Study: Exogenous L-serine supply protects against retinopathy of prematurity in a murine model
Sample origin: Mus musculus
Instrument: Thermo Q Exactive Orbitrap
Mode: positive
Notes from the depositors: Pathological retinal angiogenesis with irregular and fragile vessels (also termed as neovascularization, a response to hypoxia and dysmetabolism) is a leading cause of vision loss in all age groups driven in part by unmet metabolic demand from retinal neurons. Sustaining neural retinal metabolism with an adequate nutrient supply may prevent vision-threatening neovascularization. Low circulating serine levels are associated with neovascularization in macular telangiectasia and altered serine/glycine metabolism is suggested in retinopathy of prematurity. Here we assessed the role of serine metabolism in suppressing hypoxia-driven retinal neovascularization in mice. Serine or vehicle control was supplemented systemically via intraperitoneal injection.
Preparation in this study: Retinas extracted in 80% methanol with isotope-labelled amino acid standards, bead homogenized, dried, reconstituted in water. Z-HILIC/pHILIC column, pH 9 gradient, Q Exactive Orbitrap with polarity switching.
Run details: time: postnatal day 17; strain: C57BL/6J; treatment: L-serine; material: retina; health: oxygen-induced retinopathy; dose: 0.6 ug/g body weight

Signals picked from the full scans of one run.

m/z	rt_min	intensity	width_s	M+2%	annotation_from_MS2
233.9139	0.19	6.7e5	19	-
235.9120	0.19	6.3e5	14	19
98.0715	0.79	1.0e6	5	-
101.0711	0.79	6.0e5	5	-
73.0765	0.79	3.8e5	5	-
112.0870	0.79	3.4e5	5	-
140.0814	0.79	3.3e5	5	-
98.0715	1.41	6.0e5	12	-
98.0715	1.57	8.0e5	7	-
101.0711	1.57	4.6e5	7	-
256.2625	2.45	3.4e5	163	2
122.0810	2.56	4.1e5	153	-
165.0209	2.62	5.2e5	161	-
189.0571	2.69	3.9e5	162	-
144.9817	2.71	4.3e6	172	-
146.9798	2.71	2.0e6	172	-
880.5095	2.71	5.4e5	10	17
836.5413	2.73	3.8e5	11	13
472.1118	2.75	1.9e6	10	53
98.0715	2.75	1.6e6	6	-
471.1039	2.75	1.5e6	20	-
878.5665	2.75	1.4e6	11	17
112.0870	2.75	9.0e5	6	-
110.0714	2.75	8.9e5	6	-
473.1016	2.75	7.9e5	20	-
97.0763	2.75	7.8e5	6	-
124.0868	2.75	6.7e5	167	-
122.0712	2.75	6.5e5	6	-
137.0819	2.75	5.6e5	6	-
428.0496	2.75	5.5e5	10	58
140.0815	2.75	5.2e5	6	-
836.5195	2.75	4.7e5	11	14
83.0608	2.75	4.6e5	6	-
99.0556	2.75	3.4e5	6	-
151.0974	2.75	3.1e5	7	-
136.0867	2.75	2.8e5	6	-
113.0710	2.75	2.8e5	6	-
126.0661	2.75	2.7e5	6	-
125.0708	2.75	2.7e5	162	-
806.5669	2.78	5.7e6	12	12	PC 38:6, C46H80NO8P [M+H]+
467.1178	2.78	3.6e5	10	48
429.0393	2.78	3.0e5	12	-
834.5981	2.81	3.2e6	21	13	PC 40:6, C48H84NO8P [M+H]+
782.5673	2.81	2.0e6	17	15
732.5518	2.81	1.5e6	22	-
308.0426	2.81	1.5e6	14	39
810.5981	2.81	1.2e6	36	13	PC 38:4, C46H84NO8P [M+H]+
706.5362	2.81	1.1e6	31	12	PC 30:0, C38H76NO8P [M+H]+
758.5673	2.81	9.7e5	21	-
832.5826	2.81	5.6e5	14	-
427.0414	2.81	5.5e5	12	-
344.0748	2.81	5.2e5	16	-
764.5203	2.81	4.9e5	31	10
184.0727	2.81	4.1e5	47	-
263.9802	2.81	3.3e5	11	41
388.0186	2.81	3.0e5	9	-
452.3205	2.83	6.0e6	13	3
387.0099	2.83	1.0e6	11	-
389.0079	2.83	4.7e5	13	-
285.2203	2.83	2.8e5	14	-
342.9476	2.86	6.8e5	8	-
128.0527	2.86	5.0e5	10	-
223.9491	2.86	4.9e5	8	-
383.0236	2.86	3.2e5	13	51
344.9457	2.86	2.9e5	8	-
302.9163	2.89	1.0e6	7	-
88.0219	2.89	4.7e5	13	-
304.9147	2.89	3.7e5	7	-
149.0229	2.92	1.1e7	8	-
393.2845	2.92	4.8e6	11	2
177.0541	2.92	3.7e6	8	-
376.2580	2.92	3.7e6	11	2
223.0957	2.92	1.4e6	8	-
190.0492	2.92	4.8e5	8	-
338.9611	2.92	3.6e5	10	-
300.0123	2.92	3.5e5	10	48
259.9811	2.94	9.9e5	10	-
261.9766	2.94	4.2e5	10	-
298.9299	2.94	3.8e5	10	-
297.9220	2.94	3.6e5	10	-
260.1669	2.94	2.9e5	10	-
228.1951	2.97	1.4e6	8	-	C13H26NO2+
158.1534	2.97	9.3e5	8	-
246.1511	2.97	5.2e5	10	-
235.1798	2.97	4.6e5	8	-
172.1689	2.97	2.9e5	8	-
279.0922	3.00	3.2e5	11	-
238.0312	3.03	1.6e6	11	32
235.0894	3.03	5.8e5	10	-
302.9547	3.03	4.5e5	15	-
762.5908	3.03	4.0e5	39	-
238.0983	3.05	2.7e8	10	34	Ketamine, C13H16ClNO [M+H]+
125.0150	3.05	2.1e7	10	31	C7H6Cl+
179.0615	3.05	5.9e6	10	29	C11H12Cl+
220.0879	3.05	5.2e6	10	27
163.0303	3.05	9.3e5	10	31
152.0256	3.05	8.7e5	8	25
189.0458	3.05	8.6e5	10	-
165.0096	3.05	6.2e5	10	35
89.0389	3.05	4.8e5	8	-
128.0618	3.05	3.3e5	11	-
151.0303	3.05	3.2e5	8	-
129.0696	3.05	2.7e5	8	-
141.0096	3.05	2.7e5	6	-
207.0563	3.08	1.4e7	11	28	C12H12ClO+
238.1636	3.08	1.4e6	11	49
166.0412	3.08	1.2e6	11	30
165.0459	3.08	3.5e5	11	-
172.1147	3.11	1.5e7	9	4
174.1305	3.11	6.6e6	11	4	C9H20NS+
254.0931	3.11	2.8e6	11	28
116.0528	3.11	2.6e6	9	4
341.0400	3.11	7.2e5	15	43
190.1253	3.11	4.5e5	13	-
216.1951	3.11	3.3e5	9	-
224.0828	3.13	1.9e7	9	32	C12H15ClNO+
786.5986	3.13	5.8e5	39	-
760.5826	3.16	4.3e6	42	-	PC 34:1, C42H82NO8P [M+H]+
734.5673	3.16	3.3e6	39	10	PC 32:0, C40H80NO8P [M+H]+
331.2036	3.16	2.1e6	9	5
277.0782	3.16	5.7e5	17	40
792.5510	3.16	5.3e5	51	-
400.3408	3.16	4.8e5	16	-
703.5727	3.16	3.3e5	27	-
207.1583	3.16	2.9e5	8	-
335.2106	3.16	2.8e5	9	-
171.1486	3.18	6.2e5	10	-
524.3695	3.18	3.8e5	18	-
308.2053	3.18	3.5e5	7	-
163.1323	3.18	3.4e5	8	-
181.0787	3.18	2.9e5	7	-
298.9197	3.18	2.8e5	10	-
272.1303	3.20	4.1e6	6	4	C13H22NO3S+
130.1587	3.20	7.8e5	16	-
276.1375	3.20	6.2e5	6	-
139.1351	3.22	1.1e6	12	-
96.0810	3.22	5.7e5	14	-
408.1674	3.22	2.8e5	13	-
317.1881	3.25	7.3e5	6	-
329.1516	3.25	6.1e5	7	-
372.3094	3.25	5.7e5	10	-
251.1843	3.25	3.6e5	7	-
496.3381	3.27	1.0e6	15	4	LPC 16:0, C24H50NO7P [M+H]+
258.1148	3.27	5.3e5	11	-
183.1010	3.27	2.7e5	8	-
370.2938	3.29	5.2e5	9	-
315.1360	3.29	3.1e5	8	-
368.2781	3.31	2.8e5	8	-
344.2781	3.33	1.5e6	8	-
221.1098	3.35	2.6e7	9	4	C12H16N2S [M+H]+
144.9817	3.35	6.5e6	49	45
233.9139	3.35	1.4e6	6	87
215.9776	3.38	3.1e6	7	7
226.1792	3.38	2.6e6	6	-
244.1897	3.38	1.3e6	6	-
383.0134	3.38	7.7e5	6	16
193.1427	3.38	5.6e5	7	-
111.0917	3.38	3.6e5	11	-
342.2625	3.38	2.7e5	7	-
238.0984	3.40	2.2e7	6	33
125.0150	3.40	1.8e6	6	-
172.1148	3.40	1.4e6	6	-
207.0564	3.40	1.3e6	6	31
174.1305	3.40	1.0e6	6	-
165.0208	3.40	6.3e5	75	-
98.0715	3.40	5.4e5	9	-
341.0400	3.40	5.1e5	6	-
189.0570	3.40	5.0e5	75	-
127.0121	3.40	4.7e5	6	-
316.2470	3.40	4.6e5	6	-
179.0615	3.40	4.4e5	6	-
220.0880	3.40	3.0e5	6	-
168.0683	3.47	3.9e5	80	-
240.0776	3.49	8.9e5	16	29
762.5976	3.56	4.3e5	32	-
167.9930	3.60	1.5e7	12	9	2-Mercaptobenzothiazole, C7H5NS2 [M+H]+
788.6136	3.60	1.3e6	53	13	PC 36:1, C44H86NO8P [M+H]+
270.9407	3.60	1.1e6	16	41
396.9004	3.60	5.2e5	13	47
136.0211	3.69	1.1e7	21	5
114.0913	3.75	1.1e6	37	-
298.0956	3.92	1.6e6	31	4
233.9139	3.92	3.9e5	19	93
136.0613	3.92	3.2e5	34	-
382.9784	4.03	8.7e5	28	-
384.9763	4.03	4.1e5	28	-
263.9799	4.15	5.5e5	27	39
383.9863	4.17	6.0e5	18	46
86.0968	4.17	3.7e5	23	-
195.1219	4.24	3.0e5	23	-
128.0525	4.28	2.3e6	22	4	C6H10NS+
130.0681	4.30	1.0e6	25	3
320.0423	4.45	1.3e6	20	-
233.0158	4.45	6.9e5	22	41
322.0405	4.45	5.5e5	20	-
123.0301	4.52	1.1e6	4	-
250.0923	4.54	1.0e6	25	-
123.0302	4.58	1.7e6	6	-
123.0549	4.62	1.8e8	17	-
80.0498	4.62	1.9e6	17	-
